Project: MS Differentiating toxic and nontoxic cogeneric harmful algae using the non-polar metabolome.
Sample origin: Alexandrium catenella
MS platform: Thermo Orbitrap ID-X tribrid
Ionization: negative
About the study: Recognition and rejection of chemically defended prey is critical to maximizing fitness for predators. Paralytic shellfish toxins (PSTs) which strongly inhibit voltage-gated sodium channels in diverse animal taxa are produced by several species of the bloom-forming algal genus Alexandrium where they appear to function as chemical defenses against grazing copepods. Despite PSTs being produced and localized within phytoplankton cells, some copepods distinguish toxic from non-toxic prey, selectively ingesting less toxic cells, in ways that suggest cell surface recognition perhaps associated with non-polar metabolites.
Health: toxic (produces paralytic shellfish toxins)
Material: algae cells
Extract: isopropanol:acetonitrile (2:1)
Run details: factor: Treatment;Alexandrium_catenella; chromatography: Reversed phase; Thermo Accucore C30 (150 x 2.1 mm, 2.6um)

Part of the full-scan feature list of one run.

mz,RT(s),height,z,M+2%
847.569,222,9.5e4,-,-
337.029,222,9.0e4,-,-
455.422,222,8.7e4,-,-
703.458,223,4.4e5,1,-
664.516,223,2.4e5,1,-
582.473,223,2.0e5,1,-
815.452,223,2.0e5,1,-
345.104,223,1.9e5,-,-
778.493,223,1.9e5,1,-
693.429,223,1.7e5,-,-
1093.303,223,1.5e5,1,-
770.498,223,1.3e5,-,-
716.487,223,1.0e5,-,-
159.975,223,1.0e5,-,-
732.503,223,9.9e4,1,-
807.501,223,9.8e4,-,-
887.562,223,9.1e4,-,-
465.018,223,8.6e4,-,-
299.099,223,3.4e5,-,-
746.469,223,2.3e5,-,-
821.482,223,1.8e5,1,-
695.526,223,1.1e5,-,-
863.600,223,9.3e4,-,-
811.498,223,9.2e4,1,-
351.008,223,8.7e4,-,-
746.506,224,3.5e5,1,-
1013.514,224,2.7e5,1,-
1239.652,224,1.5e5,1,-
696.451,224,1.1e5,-,-
626.482,224,9.9e4,-,-
608.246,224,9.4e4,-,-
686.476,224,9.1e4,-,-
861.498,224,1.5e5,-,-
715.499,224,1.4e5,-,-
633.035,224,8.8e4,-,-
242.987,224,8.2e4,-,-
787.471,224,8.0e4,-,-
903.640,224,7.7e4,-,-
719.483,225,4.0e5,1,-
842.579,225,2.6e5,1,-
906.632,225,1.4e5,1,-
1028.569,225,9.5e4,-,-
903.595,225,8.7e4,-,-
1035.496,225,8.5e4,-,-
1071.633,225,4.5e5,1,22
1009.611,225,2.2e5,1,25
887.514,225,1.9e5,1,-
231.932,225,8.6e4,-,-
1303.999,226,4.3e5,1,38
794.488,226,2.5e5,-,-
714.491,226,2.4e5,-,-
635.453,226,2.4e5,1,-
949.567,226,2.1e5,1,-
815.532,226,2.0e5,1,-
1043.561,226,2.0e5,1,-
732.482,226,1.6e5,1,-
670.482,226,1.5e5,-,-
809.498,226,1.4e5,1,-
1031.636,226,1.4e5,1,-
1027.566,226,8.0e4,-,-
630.474,227,4.7e5,1,-
1566.093,227,2.8e5,1,55
748.498,227,2.5e5,1,-
902.637,227,1.3e5,-,-
699.465,227,1.3e5,-,-
911.482,227,9.9e4,-,-
609.521,227,3.8e5,1,-
765.516,227,3.3e5,1,-
1097.649,227,3.2e5,1,23
879.595,227,2.1e5,1,21
830.535,227,2.0e5,1,-
698.461,227,1.4e5,-,-
259.002,227,1.3e5,-,-
1759.193,228,3.3e5,1,75
1451.093,228,3.2e5,1,40
1608.175,228,1.2e5,-,-
914.589,228,1.1e5,-,-
667.469,228,7.7e4,-,-
173.436,229,1.2e5,-,-
785.562,230,1.2e5,1,-
784.553,230,1.1e5,-,-
785.574,230,1.0e5,-,-
999.498,230,9.6e4,1,-
719.495,230,4.3e5,1,15
836.564,230,2.5e5,1,-
784.574,230,2.5e5,1,22
173.435,230,1.7e5,-,-
1607.172,230,9.8e4,-,-
837.652,231,1.2e5,-,-
851.624,231,1.2e5,-,-
739.516,231,9.2e4,-,-
835.570,232,3.2e5,1,-
1519.088,232,1.3e5,1,63
784.564,232,1.2e5,-,-
816.564,232,2.8e5,-,-
811.465,232,2.1e5,-,-
1544.161,232,1.7e5,1,49
716.487,232,1.5e5,-,-
841.512,232,9.9e4,-,-
846.529,233,4.2e5,1,16
